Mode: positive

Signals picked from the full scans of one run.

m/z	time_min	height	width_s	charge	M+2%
1375.618	10.71	2.8e1	4	-	-
569.199	10.71	2.4e1	7	-	-
368.632	10.71	1.7e1	4	-	-
286.609	10.71	1.6e1	8	-	-
673.256	10.71	3.1e1	6	-	-
309.197	10.71	1.7e1	4	-	-
571.195	10.72	2.3e1	6	-	-
633.230	10.72	2.0e1	4	-	-
696.349	10.73	3.6e1	4	-	-
285.114	10.73	1.5e1	4	-	-
493.249	10.75	1.5e1	5	-	-
182.974	10.76	1.8e1	8	-	-
158.961	10.76	6.5e1	10	-	-
110.024	10.79	2.7e1	15	-	-
158.010	10.79	2.0e1	3	-	-
115.970	10.80	2.7e1	23	-	-
111.525	10.81	2.3e1	26	-	-
595.254	10.82	1.8e1	2	-	-
112.521	10.82	1.3e1	23	-	-
130.012	10.83	1.7e1	11	-	-
521.251	10.84	4.5e1	10	-	-
111.985	10.84	1.7e1	6	-	-
617.214	10.85	1.9e1	9	-	-
595.260	10.86	3.7e1	6	-	-
139.993	10.86	3.4e1	23	-	-
577.234	10.87	7.3e1	4	1	-
775.378	10.89	3.0e1	19	-	-
1016.453	10.91	2.7e1	7	-	-
128.954	10.92	3.1e1	8	-	-
140.994	10.92	1.4e1	11	-	-
141.963	10.93	3.5e1	5	-	-
154.984	10.93	1.5e1	7	-	-
111.523	10.94	2.5e1	22	-	-
113.022	10.96	1.4e1	10	-	-
186.960	10.98	3.2e1	4	-	-
792.399	10.98	1.3e1	4	-	-
1016.455	10.99	3.4e1	4	-	-
143.964	11.00	2.9e1	4	-	-
184.986	11.00	2.3e1	8	-	-
520.229	11.02	1.7e1	3	-	-
186.957	11.03	2.8e1	3	-	-
278.217	11.04	5.9e1	3	-	-
505.230	11.04	4.5e1	5	-	-
1016.442	11.04	2.2e1	6	-	-
130.969	11.04	2.2e1	4	-	-
110.023	11.05	2.4e1	2	-	-
113.970	11.06	4.7e1	57	-	-
139.992	11.06	2.6e1	5	-	-
595.246	11.06	2.4e1	4	-	-
558.126	11.06	1.4e1	5	-	-
577.246	11.08	6.9e1	4	-	-
578.228	11.09	2.4e1	4	-	-
278.208	11.09	5.2e1	4	-	-
334.229	11.09	3.4e1	4	-	-
617.229	11.09	1.5e1	3	-	-
334.236	11.10	4.1e1	9	-	-
494.295	11.10	2.2e1	13	-	-
184.983	11.11	2.1e1	4	-	-
128.958	11.12	3.0e1	8	-	-
337.254	11.13	3.3e1	5	-	-
469.211	11.13	1.7e1	6	-	-
158.002	11.15	2.4e1	9	-	-
1018.440	11.16	1.5e1	4	-	-
636.164	11.18	1.3e1	4	-	-
523.316	11.19	2.1e1	4	-	-
412.179	11.19	1.5e1	5	-	-
141.963	11.20	3.3e1	3	-	-
596.263	11.20	2.4e1	7	-	-
130.013	11.20	1.6e1	8	-	-
635.158	11.20	3.8e1	5	-	-
1014.722	11.20	1.5e1	5	-	-
334.236	11.22	3.7e1	5	-	-
580.256	11.23	3.8e1	7	-	-
186.966	11.23	3.0e1	10	-	-
130.968	11.23	2.4e1	5	-	-
100.017	11.23	1.4e1	4	-	-
335.241	11.24	3.3e1	6	-	-
337.259	11.25	5.4e1	9	-	-
497.283	11.26	5.5e1	8	1	-
113.019	11.26	1.6e1	16	-	-
143.964	11.26	2.1e1	14	-	-
696.377	11.26	1.7e1	3	-	-
494.287	11.26	1.5e1	7	-	-
141.000	11.27	1.7e1	4	-	-
506.231	11.27	1.6e1	6	-	-
775.383	11.28	2.6e1	6	-	-
538.263	11.29	3.7e1	6	-	-
100.513	11.29	3.3e1	35	-	-
184.985	11.30	1.7e1	4	-	-
412.187	11.30	1.6e1	4	-	-
696.360	11.31	2.7e1	4	-	-
128.955	11.31	2.4e1	15	-	-
115.974	11.31	2.3e1	4	-	-
140.994	11.31	1.6e1	5	-	-
261.216	11.33	3.7e1	7	-	-
110.023	11.33	3.0e1	19	-	-
158.003	11.33	1.9e1	7	-	-
506.219	11.33	1.9e1	2	-	-
481.276	11.33	1.3e1	3	-	-
511.228	11.34	1.7e1	3	-	-
